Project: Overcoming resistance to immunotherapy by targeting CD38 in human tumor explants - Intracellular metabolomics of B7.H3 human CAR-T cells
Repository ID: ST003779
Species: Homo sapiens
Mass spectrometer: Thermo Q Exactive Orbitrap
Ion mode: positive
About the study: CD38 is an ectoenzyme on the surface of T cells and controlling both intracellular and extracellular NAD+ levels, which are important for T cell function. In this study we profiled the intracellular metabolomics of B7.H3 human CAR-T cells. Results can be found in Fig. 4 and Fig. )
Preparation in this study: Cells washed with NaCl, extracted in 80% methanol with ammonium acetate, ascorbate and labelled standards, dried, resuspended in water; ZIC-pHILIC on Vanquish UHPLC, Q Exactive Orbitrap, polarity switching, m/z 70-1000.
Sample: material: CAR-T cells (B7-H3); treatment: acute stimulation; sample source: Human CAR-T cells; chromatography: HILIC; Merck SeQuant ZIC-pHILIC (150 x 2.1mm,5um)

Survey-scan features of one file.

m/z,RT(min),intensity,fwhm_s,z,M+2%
151.098,0.20,3.9e6,6,1,-
163.098,0.20,2.7e6,6,-,-
112.087,0.22,1.0e7,5,1,-
140.082,0.22,5.1e6,6,1,-
137.082,0.22,5.1e6,5,-,-
136.087,0.22,3.2e6,6,-,-
154.098,0.22,2.8e6,6,-,-
179.093,0.22,2.8e6,6,1,-
137.082,0.35,5.3e6,6,-,-
179.093,0.35,2.8e6,6,-,-
154.098,0.35,2.8e6,6,-,-
103.087,0.51,2.7e6,12,-,-
85.076,0.61,4.7e6,11,-,-
112.087,0.75,1.3e7,5,-,-
98.071,0.75,1.0e7,5,1,-
137.082,0.75,6.6e6,5,1,-
140.082,0.75,6.4e6,5,1,-
151.098,0.75,4.2e6,5,-,-
154.098,0.75,3.5e6,5,-,-
179.093,0.75,3.1e6,5,-,-
112.087,0.91,1.7e7,5,1,-
73.076,0.91,1.7e7,5,1,-
124.087,0.91,1.6e7,5,-,-
98.071,0.91,1.5e7,5,1,-
101.071,0.91,1.0e7,5,1,-
140.082,0.91,8.5e6,5,1,-
137.082,0.91,6.9e6,5,1,14
97.076,0.91,6.7e6,5,1,10
122.071,0.91,6.3e6,5,1,-
110.071,0.91,6.0e6,5,1,-
85.076,0.91,5.5e6,5,-,-
151.098,0.91,5.2e6,5,1,7
154.098,0.91,4.6e6,5,1,-
103.087,0.91,4.1e6,5,-,-
136.087,0.91,3.9e6,5,1,11
126.103,0.91,3.6e6,5,1,-
155.093,0.91,3.3e6,5,-,-
117.066,0.91,3.2e6,5,-,-
179.093,0.91,3.1e6,5,-,-
111.092,0.91,3.0e6,5,-,-
115.087,0.91,3.0e6,5,-,-
163.098,0.91,3.0e6,5,-,-
170.093,0.91,2.9e6,5,-,-
156.077,0.91,2.9e6,5,-,-
145.097,0.91,2.9e6,5,-,-
128.082,0.91,2.9e6,5,-,-
167.093,0.91,2.8e6,5,-,-
85.076,1.11,8.3e6,5,1,-
103.087,1.11,4.2e6,5,1,-
130.159,1.13,5.4e6,26,-,-
98.071,1.19,1.5e7,5,1,-
73.076,1.19,1.4e7,5,1,-
101.071,1.19,8.2e6,5,-,-
97.076,1.19,5.7e6,5,-,-
154.098,1.19,3.3e6,5,-,-
124.087,1.27,2.1e7,7,1,-
98.071,1.27,1.3e7,7,1,-
140.082,1.27,8.1e6,7,1,-
110.071,1.27,5.7e6,7,-,-
155.093,1.27,3.5e6,7,-,-
156.077,1.27,3.0e6,7,-,-
126.103,1.27,3.0e6,7,-,-
170.093,1.27,3.0e6,7,-,-
128.082,1.27,2.9e6,7,-,-
117.066,1.27,2.8e6,7,-,-
167.093,1.27,2.8e6,7,-,-
152.082,1.27,2.7e6,7,-,-
112.087,1.31,1.6e7,7,1,-
101.071,1.31,7.7e6,7,-,-
137.082,1.31,7.5e6,7,1,15
85.076,1.31,7.1e6,7,-,-
122.071,1.31,6.5e6,7,1,-
97.076,1.31,5.5e6,7,-,-
151.098,1.31,5.2e6,7,-,-
154.098,1.31,4.7e6,7,1,-
136.087,1.31,4.4e6,7,1,9
103.087,1.31,4.3e6,7,-,-
179.093,1.31,3.4e6,7,1,-
163.098,1.31,3.3e6,7,1,-
149.082,1.31,2.8e6,7,1,-
145.097,1.31,2.7e6,6,-,-
193.109,1.31,2.6e6,7,-,-
112.087,1.42,1.2e7,5,1,-
98.071,1.42,9.9e6,5,1,-
140.082,1.42,6.8e6,5,1,-
101.071,1.42,6.4e6,5,-,-
137.082,1.42,6.0e6,5,-,-
151.098,1.42,3.9e6,5,1,-
154.098,1.42,3.5e6,5,-,-
136.087,1.42,3.4e6,5,1,2
179.093,1.42,2.8e6,5,-,-
130.159,1.44,4.7e6,109,-,-
786.601,1.64,1.2e7,14,1,26
760.585,1.64,9.2e6,14,1,12
808.586,1.64,8.8e6,13,1,-
794.606,1.64,7.8e6,14,1,-
810.601,1.64,7.3e6,14,1,-
782.570,1.64,5.6e6,14,1,-
768.590,1.64,5.6e6,14,1,-
758.570,1.64,4.9e6,14,1,-
792.591,1.64,4.6e6,13,1,-
784.585,1.64,4.4e6,14,1,-
766.574,1.64,4.3e6,14,1,-
746.606,1.64,3.8e6,19,1,13
796.620,1.64,3.5e6,14,1,25
718.575,1.64,3.3e6,14,1,14
806.571,1.64,3.2e6,13,1,-
834.602,1.64,3.0e6,14,1,-
628.183,1.66,3.9e6,13,1,20
732.555,1.66,3.5e6,14,1,19
149.060,1.72,2.8e7,5,-,-
376.260,1.72,5.9e6,15,1,-
393.286,1.74,1.2e7,16,1,3
85.076,1.74,7.4e6,5,-,-
103.087,1.74,3.3e6,8,-,-
415.212,1.76,5.2e7,15,1,4
432.239,1.76,2.2e7,16,1,5
119.086,1.76,4.8e6,8,1,-
703.575,1.76,4.6e6,20,-,-
460.270,1.80,4.0e6,15,1,-
137.082,1.80,3.3e6,5,-,-
337.104,1.81,3.1e6,21,1,-
149.060,1.83,5.3e7,15,1,-
315.123,1.83,1.4e7,15,1,2
332.149,1.83,1.1e7,15,1,2
119.086,1.83,4.7e6,9,-,-
218.139,1.85,8.5e6,10,1,-
106.014,1.85,4.2e6,10,-,-
118.065,1.85,3.0e6,20,1,-
162.076,1.85,3.0e6,10,-,-
163.076,1.87,2.9e6,17,1,-
228.196,1.93,3.3e6,21,1,-
86.097,1.93,2.7e6,43,-,-
180.066,1.95,2.9e6,8,1,-
380.164,1.99,4.2e6,8,1,-
335.106,2.01,6.0e7,8,1,2
160.043,2.01,4.3e7,8,1,5
176.071,2.01,2.3e7,8,1,-
357.088,2.01,1.8e7,8,1,4
114.037,2.01,3.6e6,8,-,-
336.156,2.01,2.9e6,10,1,-
373.062,2.01,2.8e6,8,1,9
438.170,2.01,2.7e6,8,1,-
73.076,2.03,7.7e6,5,-,-
274.274,2.03,5.5e6,17,1,-
289.212,2.03,3.1e6,8,1,-
220.108,2.05,5.2e6,10,1,-
245.104,2.05,3.7e6,12,1,-
432.281,2.05,3.1e6,9,1,-
252.098,2.05,2.8e6,13,1,-
343.296,2.07,1.0e7,12,1,3
309.127,2.07,6.8e6,8,1,4
124.087,2.09,1.5e7,5,1,-
85.076,2.09,8.1e6,5,1,-
98.071,2.09,7.2e6,8,-,-
226.180,2.09,5.8e6,8,1,-
103.087,2.09,3.5e6,5,-,-
388.255,2.09,3.3e6,9,1,-
222.124,2.09,3.1e6,9,1,-
170.118,2.09,2.7e6,9,1,-
228.160,2.10,6.2e7,9,1,-
244.191,2.10,3.3e6,8,1,-
232.108,2.12,2.0e7,10,1,-
151.050,2.12,6.1e6,8,-,-
249.135,2.14,1.9e8,8,1,1
230.093,2.14,9.1e6,8,1,-
315.264,2.14,7.5e6,8,1,-
231.124,2.14,5.7e6,9,1,23
344.228,2.14,3.7e6,8,1,-
190.098,2.16,6.2e6,9,1,-
271.117,2.16,6.1e6,8,1,-
261.135,2.16,3.9e6,8,1,-
151.087,2.16,3.7e6,12,1,-
212.101,2.16,3.4e6,7,-,-
207.124,2.16,3.2e6,8,1,-
164.082,2.16,2.7e6,12,-,-
283.175,2.16,2.7e6,6,-,-
167.082,2.18,7.4e7,5,-,-
112.087,2.18,8.8e6,6,1,-
190.119,2.18,4.6e6,7,1,38
248.103,2.18,4.3e6,15,1,7
300.202,2.18,3.5e6,6,1,93
137.082,2.18,3.3e6,5,-,-
140.082,2.18,3.1e6,5,-,-
287.233,2.20,5.5e7,6,1,1
192.160,2.20,2.6e7,8,1,-
184.170,2.20,1.5e7,7,1,-
247.119,2.20,1.2e7,10,1,10
239.149,2.20,1.0e7,5,1,-
73.076,2.20,9.9e6,5,-,-
183.077,2.20,6.1e6,9,1,-
352.133,2.20,5.6e6,7,1,6
101.071,2.20,3.5e6,6,-,-
296.124,2.20,3.1e6,21,1,-
227.103,2.20,3.0e6,9,-,-
250.119,2.22,1.1e7,20,1,-
325.103,2.22,3.1e6,9,1,-
118.086,2.24,4.2e6,99,-,-
178.098,2.26,1.3e7,12,1,-
104.107,2.26,2.7e6,53,-,-
